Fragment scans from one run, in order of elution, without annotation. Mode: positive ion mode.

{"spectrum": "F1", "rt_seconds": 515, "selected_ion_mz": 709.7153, "mz": [59.0618,88.1115,253.2486,264.2653,407.2512,579.5314,608.3853,630.5529,630.6204,631.6185,649.6384,664.4564,694.5380,709.7083], "intensity": [1.3,3.6,1.5,2.8,2.6,100.0,1.6,1.6,3.0,5.9,1.9,2.4,11.7,15.4]}

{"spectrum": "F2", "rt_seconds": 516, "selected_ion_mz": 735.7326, "mz": [88.1119,184.0728,282.2787,579.5332,630.6134,648.6259,664.4540,709.4268,709.5397,709.5969,709.6918,709.7203,718.5357,735.7307], "intensity": [28.6,24.5,9.7,59.8,21.4,11.1,7.3,8.8,10.5,11.7,15.4,14.5,8.5,100.0]}

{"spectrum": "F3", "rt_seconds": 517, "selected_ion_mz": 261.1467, "mz": [98.9754,99.9761,116.9849,117.9891,134.9945,140.0010,158.0118,177.0409,195.0168,195.0509,196.0197,196.0531,219.0927,238.1009], "intensity": [100.0,44.4,42.4,31.2,37.9,46.3,65.7,88.6,43.8,40.1,43.9,32.9,54.1,36.3]}

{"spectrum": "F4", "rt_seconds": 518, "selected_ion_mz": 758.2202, "mz": [167.0539,184.0720,225.0414,239.0939,281.0495,299.0606,344.9748,355.0684,359.0272,415.0351,429.0866,503.1056,739.6315,758.2195], "intensity": [0.9,16.8,1.2,2.6,1.9,13.8,1.0,4.7,6.3,4.4,7.2,12.0,1.8,100.0]}

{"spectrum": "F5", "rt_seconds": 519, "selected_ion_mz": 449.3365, "mz": [59.0618,121.0272,149.0227,167.0336,191.0709,209.0798,279.1596,391.2818,449.3353], "intensity": [23.1,2.2,100.0,6.9,2.8,1.6,5.0,14.3,8.1]}

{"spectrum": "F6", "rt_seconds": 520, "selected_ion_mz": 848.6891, "mz": [184.0725,243.0782,351.1320,546.3481,741.3559,761.5972,786.5986,788.6016,790.6225,827.6661,829.7084,844.6769,845.9779,848.6940], "intensity": [8.7,0.9,1.1,0.9,0.9,1.2,3.5,2.4,1.3,3.7,16.1,76.6,1.5,100.0]}

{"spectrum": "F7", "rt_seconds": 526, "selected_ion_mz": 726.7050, "mz": [59.0616,88.1126,357.2027,369.3506,407.2589,579.5330,618.6268,676.6527,685.4354,690.6400,694.4601,694.5417,694.6804,726.7087], "intensity": [10.2,3.7,1.9,2.1,1.8,100.0,3.2,2.8,3.0,3.9,2.0,17.5,56.2,67.4]}

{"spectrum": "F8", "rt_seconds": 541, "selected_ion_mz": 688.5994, "mz": [327.0511,369.3503,383.3154,439.3781,503.3057,608.6316,621.4204,656.4423,656.4599,656.5001,656.5771,656.6465,671.4979,688.5975], "intensity": [2.8,5.4,1.7,5.4,3.0,3.0,2.2,1.6,1.9,2.7,8.3,86.3,1.6,100.0]}

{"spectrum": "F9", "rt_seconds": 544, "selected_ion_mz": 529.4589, "mz": [57.0753,59.0628,139.1209,217.1617,219.1737,221.1171,235.1683,355.2280,476.8735,478.3876,487.4481,512.3418,512.3610,529.4609], "intensity": [1.6,1.2,1.3,3.1,8.7,2.6,8.4,1.6,1.9,100.0,4.9,3.4,1.2,64.4]}

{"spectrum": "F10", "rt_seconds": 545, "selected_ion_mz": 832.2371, "mz": [184.0724,239.0961,299.0613,355.0683,415.0364,429.0901,599.5075,758.5758,773.5128,782.5668,784.5798,830.5651,830.6977,832.2380], "intensity": [18.9,1.9,3.3,10.1,2.3,2.6,9.3,2.8,2.0,11.2,30.3,9.8,100.0,49.7]}

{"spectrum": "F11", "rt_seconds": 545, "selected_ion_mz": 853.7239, "mz": [184.0725,597.4879,599.4968,758.5667,759.5740,784.5821,788.6074,830.7006,831.7164,832.2436,832.5811,846.5914,846.6912,853.7258], "intensity": [14.3,6.8,1.7,1.7,5.6,3.8,1.6,8.1,1.8,7.6,5.5,2.2,89.6,100.0]}

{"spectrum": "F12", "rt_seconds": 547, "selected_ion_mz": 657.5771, "mz": [266.2808,284.2943,302.3039,337.2729,368.3889,440.3806,616.1756,616.6346,617.5828,622.5845,634.6473,635.5900,652.6568,657.5763], "intensity": [5.2,11.1,2.1,7.3,8.9,2.3,1.6,6.3,13.6,1.8,100.0,6.1,94.0,91.1]}

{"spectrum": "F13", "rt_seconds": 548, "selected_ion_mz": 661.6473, "mz": [346.3353,360.3508,622.5869,626.6117,634.6486,643.6008,644.6117,652.6581,657.5770,657.6662,661.6467], "intensity": [7.0,9.0,1.4,100.0,7.1,1.3,1.6,7.3,28.0,1.6,9.9]}

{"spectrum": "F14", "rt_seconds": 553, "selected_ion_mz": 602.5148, "mz": [88.1125,135.1151,212.1175,252.2730,265.2515,384.3148,416.2536,427.3020,455.3287,483.3613,567.4626,585.4115,600.5783,602.5190], "intensity": [19.4,0.8,9.0,2.1,0.9,0.9,0.9,2.2,1.6,1.5,1.3,1.6,0.7,100.0]}

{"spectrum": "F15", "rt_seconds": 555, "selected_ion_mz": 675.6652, "mz": [281.2836,360.3504,638.5798,640.6246,641.6890,641.9102,642.0681,642.1072,642.2759,642.4747,642.6649,642.8754,658.6374,675.6619], "intensity": [2.8,64.0,5.6,100.0,19.5,6.8,7.3,8.8,23.7,18.3,14.2,9.4,7.8,11.7]}

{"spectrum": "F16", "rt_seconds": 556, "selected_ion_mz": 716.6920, "mz": [59.0625,640.6232,680.6173,703.5641,703.6923,716.6905], "intensity": [42.0,2.4,3.9,2.8,100.0,97.7]}

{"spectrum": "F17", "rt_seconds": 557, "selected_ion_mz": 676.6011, "mz": [360.3515,361.3553,639.5799,640.6279,641.6284,642.6917,642.9138,643.0728,643.1136,643.2822,643.4805,643.6707,643.8820,659.6415], "intensity": [34.5,35.1,4.0,14.2,100.0,9.2,4.5,5.3,4.8,14.1,9.5,5.9,3.1,6.8]}

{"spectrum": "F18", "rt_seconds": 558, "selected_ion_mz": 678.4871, "mz": [360.3526,361.3549,362.3584,363.3608,640.6279,641.6323,642.6339,643.6383,660.6650,661.6495], "intensity": [5.6,11.8,10.4,3.1,1.8,5.6,58.3,100.0,1.2,1.8]}

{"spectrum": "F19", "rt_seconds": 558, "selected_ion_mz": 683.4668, "mz": [362.3595,363.3591,368.3401,370.3538,642.6356,643.6337,644.6418,666.4630,679.6139,680.6193], "intensity": [2.3,1.9,1.1,1.4,3.0,10.4,20.5,1.0,100.0,16.3]}

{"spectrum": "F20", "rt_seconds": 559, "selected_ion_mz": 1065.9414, "mz": [149.0225,279.1584,360.3503,391.2835,600.5033,602.5198,640.6267,675.6611,881.7596,882.7588,917.7142,917.7944,1048.8635,1065.9346], "intensity": [9.6,5.9,3.9,100.0,6.0,5.8,64.4,19.8,4.1,24.2,25.4,7.4,4.2,13.3]}

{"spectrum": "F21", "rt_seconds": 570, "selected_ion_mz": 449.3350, "mz": [59.0610,59.0849,149.0223,167.0299,191.0627,279.1572,279.1884,301.1393,391.2808,413.2646,436.3390,449.3388], "intensity": [74.9,1.3,26.1,3.0,1.1,3.7,5.0,9.0,24.2,100.0,22.2,28.6]}

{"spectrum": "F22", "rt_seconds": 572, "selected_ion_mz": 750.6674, "mz": [88.1119,277.2152,295.2253,369.3510,407.3243,439.1989,477.3907,495.2650,551.3296,577.5152,607.3897,663.4506,663.5683,750.6715], "intensity": [25.3,4.8,7.6,25.1,3.9,3.8,3.9,6.7,5.6,3.7,7.5,14.4,17.8,100.0]}

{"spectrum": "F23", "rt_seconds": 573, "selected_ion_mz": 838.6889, "mz": [184.0724,197.0799,517.4234,565.4857,573.4911,599.5023,601.5185,761.5031,773.5384,791.5575,795.6282,812.6342,821.6682,838.6891], "intensity": [7.7,4.3,7.9,3.7,3.5,3.1,10.1,5.5,5.5,3.2,11.4,47.4,6.2,100.0]}

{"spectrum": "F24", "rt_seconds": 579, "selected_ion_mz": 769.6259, "mz": [465.3925,467.4089,491.4077,493.4262,547.4641,575.5039,577.5146,579.5377,603.5283,758.5679,762.2253,764.5754,764.6743,769.6282], "intensity": [5.7,26.3,24.4,2.2,1.7,25.1,2.9,2.4,2.8,22.6,1.7,3.4,68.9,100.0]}

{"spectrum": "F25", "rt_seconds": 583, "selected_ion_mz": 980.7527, "mz": [291.2307,347.2586,557.4512,599.5007,655.4915,795.6420,831.7172,837.6953,854.5853,854.7203,963.7274,980.7519], "intensity": [8.3,2.0,2.3,4.1,11.1,1.3,1.1,1.0,1.2,18.4,100.0,31.1]}

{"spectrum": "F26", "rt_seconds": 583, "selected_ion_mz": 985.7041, "mz": [291.2327,347.2563,655.4901,677.4755,821.6675,854.7252,945.7112,963.7234,980.6359,980.7545,985.7060], "intensity": [4.2,1.2,6.9,1.3,0.7,1.0,0.8,57.8,0.8,13.6,100.0]}

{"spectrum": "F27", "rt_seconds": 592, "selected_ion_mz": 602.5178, "mz": [88.1117,88.1209,149.0268,212.1146,391.2878,476.8635,478.2236,478.3872,602.5173], "intensity": [10.5,1.3,3.3,4.7,7.2,2.3,1.1,100.0,15.0]}

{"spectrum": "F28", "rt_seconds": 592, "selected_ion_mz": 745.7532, "mz": [88.1124,184.0741,184.0845,212.1169,391.2754,478.3867,483.3593,602.3448,602.4504,602.4794,602.5257,602.5526,663.4991,745.7510], "intensity": [14.0,2.5,3.2,4.6,5.2,100.0,1.2,3.9,2.6,7.8,17.4,1.3,4.1,59.8]}

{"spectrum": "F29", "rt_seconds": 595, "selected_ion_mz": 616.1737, "mz": [102.1262,195.0516,261.1192,557.1648,616.1763], "intensity": [1.9,1.3,6.0,15.6,100.0]}

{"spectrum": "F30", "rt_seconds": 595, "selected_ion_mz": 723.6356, "mz": [59.0613,155.0087,253.2478,327.2914,367.3346,369.3494,407.2516,579.5303,616.1745,682.6068,694.5288,694.6054,705.7318,723.6343], "intensity": [4.8,1.9,2.6,1.6,1.4,13.4,2.5,100.0,4.8,8.9,13.8,4.9,2.9,19.2]}

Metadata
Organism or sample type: Mus musculus
Material: plasma
Time: 10 months
Treatment: maternal control diet plus BPA
Project: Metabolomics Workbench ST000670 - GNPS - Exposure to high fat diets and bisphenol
